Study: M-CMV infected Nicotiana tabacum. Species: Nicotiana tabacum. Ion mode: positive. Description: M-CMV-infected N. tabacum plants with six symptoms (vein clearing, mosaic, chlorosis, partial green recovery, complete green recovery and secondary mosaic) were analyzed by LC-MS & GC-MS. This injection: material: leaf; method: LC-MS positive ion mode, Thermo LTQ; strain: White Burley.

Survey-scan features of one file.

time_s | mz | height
305 | 219.2 | 1.1e4
305 | 841.3 | 9.8e3
305 | 637.5 | 8.8e3
305 | 312.3 | 4.2e4
305 | 659.6 | 2.0e4
305 | 625.7 | 1.9e4
305 | 250.1 | 1.7e4
305 | 598.6 | 1.3e4
305 | 584.6 | 9.8e3
306 | 86.3 | 5.1e4
306 | 907.6 | 2.0e4
306 | 583.5 | 1.5e4
306 | 323.3 | 1.3e4
306 | 654.6 | 1.1e4
306 | 738.4 | 1.0e4
306 | 881.3 | 9.4e3
306 | 501.7 | 9.1e3
306 | 573.9 | 9.1e3
306 | 693.6 | 8.9e3
306 | 871.6 | 8.4e3
306 | 381.4 | 4.3e4
306 | 710.2 | 1.1e4
306 | 404.4 | 1.0e4
306 | 839.4 | 1.0e4
306 | 429.4 | 9.0e3
306 | 567.2 | 8.2e3
306 | 358.5 | 3.1e4
306 | 715.6 | 2.3e4
306 | 320.3 | 1.7e4
306 | 991.3 | 1.3e4
306 | 113.1 | 1.0e4
306 | 621.5 | 9.0e3
307 | 885.4 | 1.1e4
307 | 436.3 | 3.7e4
307 | 441.4 | 3.4e4
307 | 315.1 | 3.0e4
307 | 440.6 | 2.5e4
308 | 506.3 | 3.5e4
308 | 945.7 | 2.1e4
308 | 507.4 | 2.1e4
308 | 254.3 | 1.9e4
308 | 940.3 | 1.7e4
308 | 750.6 | 1.2e4
308 | 415.3 | 4.7e4
308 | 253.3 | 2.8e4
308 | 759.2 | 2.5e4
308 | 231.1 | 2.5e4
308 | 460.4 | 2.4e4
308 | 446.3 | 2.3e4
308 | 867.0 | 1.9e4
308 | 502.3 | 1.7e4
308 | 474.3 | 1.4e4
308 | 226.5 | 1.2e4
308 | 577.2 | 1.1e4
308 | 453.4 | 1.1e4
308 | 863.8 | 9.0e3
308 | 794.3 | 4.5e4
308 | 217.1 | 4.0e4
308 | 239.2 | 3.7e4
308 | 335.4 | 3.3e4
308 | 758.2 | 2.5e4
308 | 663.1 | 2.5e4
308 | 285.3 | 2.0e4
308 | 966.1 | 1.9e4
308 | 880.1 | 1.5e4
308 | 668.1 | 1.5e4
308 | 233.3 | 1.3e4
308 | 761.5 | 1.2e4
308 | 753.7 | 1.2e4
308 | 737.6 | 1.1e4
308 | 853.5 | 9.1e3
308 | 421.2 | 9.0e3
308 | 366.3 | 8.8e3
309 | 611.4 | 1.4e4
309 | 623.6 | 8.5e3
309 | 256.4 | 2.0e4
309 | 247.3 | 1.1e4
309 | 691.6 | 9.6e3
310 | 612.2 | 4.1e4
310 | 617.5 | 3.3e4
310 | 443.3 | 1.8e4
310 | 553.6 | 1.7e4
310 | 651.7 | 1.3e4
310 | 904.6 | 1.1e4
310 | 661.2 | 1.1e4
310 | 906.5 | 1.0e4
310 | 884.4 | 8.6e3
310 | 713.1 | 4.6e4
310 | 275.2 | 3.7e4
310 | 780.6 | 3.1e4
310 | 297.2 | 2.4e4
310 | 701.5 | 2.4e4
310 | 767.8 | 2.4e4
310 | 444.2 | 1.2e4
310 | 226.2 | 1.1e4
310 | 972.0 | 9.4e3
310 | 903.9 | 9.0e3
310 | 889.7 | 8.9e3
310 | 771.8 | 8.3e3
311 | 90.9 | 4.0e4
311 | 329.3 | 2.5e4
311 | 802.7 | 2.0e4
311 | 228.2 | 1.7e4
311 | 140.1 | 8.9e3
311 | 720.7 | 8.9e3
311 | 744.8 | 8.6e3
311 | 704.0 | 8.4e3
311 | 328.3 | 3.8e4
311 | 866.0 | 1.7e4
311 | 468.6 | 2.6e4
311 | 409.5 | 2.5e4
311 | 404.0 | 2.2e4
311 | 387.4 | 1.9e4
311 | 237.2 | 1.7e4
311 | 238.2 | 1.6e4
311 | 243.3 | 1.6e4
311 | 469.4 | 1.5e4
311 | 464.4 | 1.4e4
311 | 731.3 | 1.2e4
312 | 773.8 | 3.6e4
312 | 529.6 | 1.8e4
312 | 369.4 | 1.5e4
312 | 716.4 | 9.1e3
312 | 249.2 | 4.1e4
312 | 682.3 | 4.1e4
312 | 370.2 | 3.6e4
312 | 310.3 | 3.4e4
312 | 315.4 | 2.7e4
312 | 265.3 | 2.5e4
312 | 368.5 | 1.4e4
312 | 260.2 | 1.3e4
312 | 681.6 | 1.2e4
312 | 635.3 | 1.1e4
312 | 593.8 | 1.1e4
313 | 263.3 | 2.8e4
313 | 407.4 | 2.7e4
313 | 308.4 | 1.0e4
313 | 728.5 | 9.4e3
313 | 354.4 | 3.7e4
313 | 299.3 | 2.6e4
313 | 457.2 | 1.4e4
313 | 906.6 | 1.2e4
313 | 462.1 | 9.7e3
314 | 229.2 | 2.2e4
314 | 374.2 | 2.0e4
314 | 379.4 | 1.9e4
314 | 862.8 | 1.8e4
314 | 267.3 | 1.5e4
314 | 932.5 | 1.1e4
314 | 717.4 | 1.0e4
314 | 482.9 | 9.8e3
314 | 745.5 | 8.6e3
314 | 377.3 | 4.2e4
314 | 397.4 | 1.4e4
314 | 536.3 | 1.4e4
314 | 903.8 | 1.3e4
314 | 833.8 | 1.2e4
314 | 767.4 | 1.1e4
314 | 770.5 | 1.1e4
314 | 364.3 | 1.1e4
314 | 461.5 | 8.9e3
314 | 798.5 | 8.2e3
314 | 609.9 | 8.2e3
315 | 768.4 | 4.0e4
315 | 681.8 | 3.4e4
315 | 344.4 | 2.9e4
315 | 375.4 | 2.5e4
315 | 840.8 | 2.1e4
315 | 363.4 | 1.9e4
315 | 383.4 | 1.6e4
315 | 342.3 | 1.5e4
315 | 262.2 | 1.4e4
315 | 405.5 | 1.3e4
315 | 396.6 | 1.1e4
315 | 336.4 | 9.4e3
315 | 398.4 | 9.2e3
315 | 932.0 | 9.1e3
315 | 882.0 | 3.1e4
315 | 369.2 | 3.0e4
315 | 321.5 | 2.6e4
315 | 291.4 | 2.3e4
315 | 839.7 | 1.8e4
315 | 413.4 | 1.7e4
315 | 905.7 | 1.4e4
315 | 382.6 | 1.3e4
315 | 722.7 | 1.2e4
315 | 600.6 | 1.0e4
315 | 242.2 | 9.2e3
315 | 294.1 | 3.7e4
315 | 277.4 | 2.6e4
315 | 721.6 | 1.3e4
315 | 507.6 | 1.0e4
315 | 292.4 | 9.9e3
315 | 794.0 | 9.8e3
315 | 933.4 | 9.0e3
315 | 447.3 | 8.6e3
315 | 629.8 | 8.3e3
316 | 729.6 | 3.4e4
316 | 774.8 | 1.9e4
316 | 478.2 | 1.5e4
